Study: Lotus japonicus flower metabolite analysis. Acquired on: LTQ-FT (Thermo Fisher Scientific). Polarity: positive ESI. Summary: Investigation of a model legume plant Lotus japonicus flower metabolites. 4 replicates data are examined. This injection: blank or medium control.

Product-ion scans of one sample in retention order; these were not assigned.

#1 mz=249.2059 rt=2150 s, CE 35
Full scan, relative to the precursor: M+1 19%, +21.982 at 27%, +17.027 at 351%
**high, 33-100%** 173.0026,114.9871
**mid, 8-33%** 174.0301,117.0365
**low, 0-8%** 174.9588

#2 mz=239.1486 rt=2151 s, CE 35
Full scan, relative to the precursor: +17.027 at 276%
**high, 33-100%** 195.1073
**mid, 8-33%** 133.1000
**low, 0-8%** 193.1089

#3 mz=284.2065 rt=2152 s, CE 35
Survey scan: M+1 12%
**high, 33-100%** 239.1470
**mid, 8-33%** 240.1100

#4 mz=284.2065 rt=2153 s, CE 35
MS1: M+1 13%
**high, 33-100%** 239.1148
**mid, 8-33%** 240.1468

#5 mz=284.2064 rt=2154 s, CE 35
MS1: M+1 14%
**high, 33-100%** 239.0914
**mid, 8-33%** 240.1125

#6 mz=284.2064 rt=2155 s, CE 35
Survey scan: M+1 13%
**high, 33-100%** 239.0939
**mid, 8-33%** 240.1353

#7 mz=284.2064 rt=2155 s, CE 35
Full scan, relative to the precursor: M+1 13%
**high, 33-100%** 239.1491
**mid, 8-33%** 240.1283

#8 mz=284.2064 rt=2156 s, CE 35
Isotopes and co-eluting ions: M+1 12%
**high, 33-100%** 239.1408
**mid, 8-33%** 240.1179

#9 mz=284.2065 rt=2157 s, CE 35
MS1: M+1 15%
**high, 33-100%** 239.1234
**mid, 8-33%** 240.1018

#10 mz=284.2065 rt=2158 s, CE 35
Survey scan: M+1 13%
**high, 33-100%** 239.1116
**mid, 8-33%** 240.0865

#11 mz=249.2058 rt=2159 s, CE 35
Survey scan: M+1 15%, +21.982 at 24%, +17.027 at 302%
**high, 33-100%** 173.0223
**mid, 8-33%** 174.0401,117.1136,115.0006
**low, 0-8%** 230.8978,174.9820

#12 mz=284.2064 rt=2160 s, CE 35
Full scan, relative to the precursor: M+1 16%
**high, 33-100%** 239.0842
**mid, 8-33%** 240.1091

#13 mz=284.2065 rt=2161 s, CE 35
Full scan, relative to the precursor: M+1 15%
**high, 33-100%** 239.1110
**mid, 8-33%** 240.1253

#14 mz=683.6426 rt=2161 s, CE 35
**high, 33-100%** 428.9786,341.0543
**mid, 8-33%** 666.1849,636.9684,430.0256,358.6649,355.0692,342.0372
**low, 0-8%** 621.7274,326.1404,325.0651,285.0775,280.9846,220.9317

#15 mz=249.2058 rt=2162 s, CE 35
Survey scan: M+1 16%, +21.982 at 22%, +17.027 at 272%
**high, 33-100%** 172.9877,114.9891
**mid, 8-33%** 174.1693,117.1199
**low, 0-8%** 231.0122,175.0420,101.0579

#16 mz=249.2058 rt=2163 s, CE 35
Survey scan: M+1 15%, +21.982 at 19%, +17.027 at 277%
**high, 33-100%** 172.9959
**mid, 8-33%** 174.0390,117.0731,114.9979
**low, 0-8%** 230.8846,175.1127,101.0747

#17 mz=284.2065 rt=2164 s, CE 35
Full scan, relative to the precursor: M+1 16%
**high, 33-100%** 239.1196
**mid, 8-33%** 240.1018

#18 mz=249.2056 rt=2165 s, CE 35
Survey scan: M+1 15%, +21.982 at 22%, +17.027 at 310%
**high, 33-100%** 173.0018
**mid, 8-33%** 117.0527,115.0761
**low, 0-8%** 231.0062,175.0932,174.0781,101.0956

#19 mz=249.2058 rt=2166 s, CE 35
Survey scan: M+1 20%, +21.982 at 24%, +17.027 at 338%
**high, 33-100%** 173.0395
**mid, 8-33%** 174.0734,117.0603,115.0258
**low, 0-8%** 230.9975,174.9842,101.1045

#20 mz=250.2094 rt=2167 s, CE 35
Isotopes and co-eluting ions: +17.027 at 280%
**high, 33-100%** 173.0412
**mid, 8-33%** 174.1245,117.0436,115.0268
**low, 0-8%** 231.0445,175.0662,101.0733

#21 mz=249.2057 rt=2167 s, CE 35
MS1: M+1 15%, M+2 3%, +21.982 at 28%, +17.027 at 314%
**high, 33-100%** 173.0445
**mid, 8-33%** 175.0016,174.0527,115.0226
**low, 0-8%** 230.9905,101.0998

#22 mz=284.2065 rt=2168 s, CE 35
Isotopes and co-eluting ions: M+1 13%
**high, 33-100%** 239.1421
**mid, 8-33%** 240.1210

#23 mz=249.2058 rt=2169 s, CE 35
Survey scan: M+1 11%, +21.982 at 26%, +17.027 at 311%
**high, 33-100%** 173.0500
**mid, 8-33%** 174.1762,117.0253,115.0219
**low, 0-8%** 230.9992,175.1474

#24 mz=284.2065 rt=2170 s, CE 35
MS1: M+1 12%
**high, 33-100%** 239.1169
**mid, 8-33%** 240.1516

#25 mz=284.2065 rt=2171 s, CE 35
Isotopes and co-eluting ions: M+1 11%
**high, 33-100%** 239.1312
**mid, 8-33%** 240.1504

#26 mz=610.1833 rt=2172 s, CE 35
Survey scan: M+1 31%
**high, 33-100%** 355.0308
**mid, 8-33%** 356.0832,280.9404,267.0531
**low, 0-8%** 370.8938,268.0058,221.1944

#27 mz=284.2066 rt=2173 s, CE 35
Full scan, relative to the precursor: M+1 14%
**high, 33-100%** 239.1628
**mid, 8-33%** 240.1532

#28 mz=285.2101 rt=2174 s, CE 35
**high, 33-100%** 239.1187
**mid, 8-33%** 240.1122

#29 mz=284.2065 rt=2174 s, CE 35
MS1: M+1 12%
**high, 33-100%** 239.1365
**mid, 8-33%** 240.2085

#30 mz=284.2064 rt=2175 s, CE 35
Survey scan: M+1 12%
**high, 33-100%** 239.1253
**mid, 8-33%** 240.1330
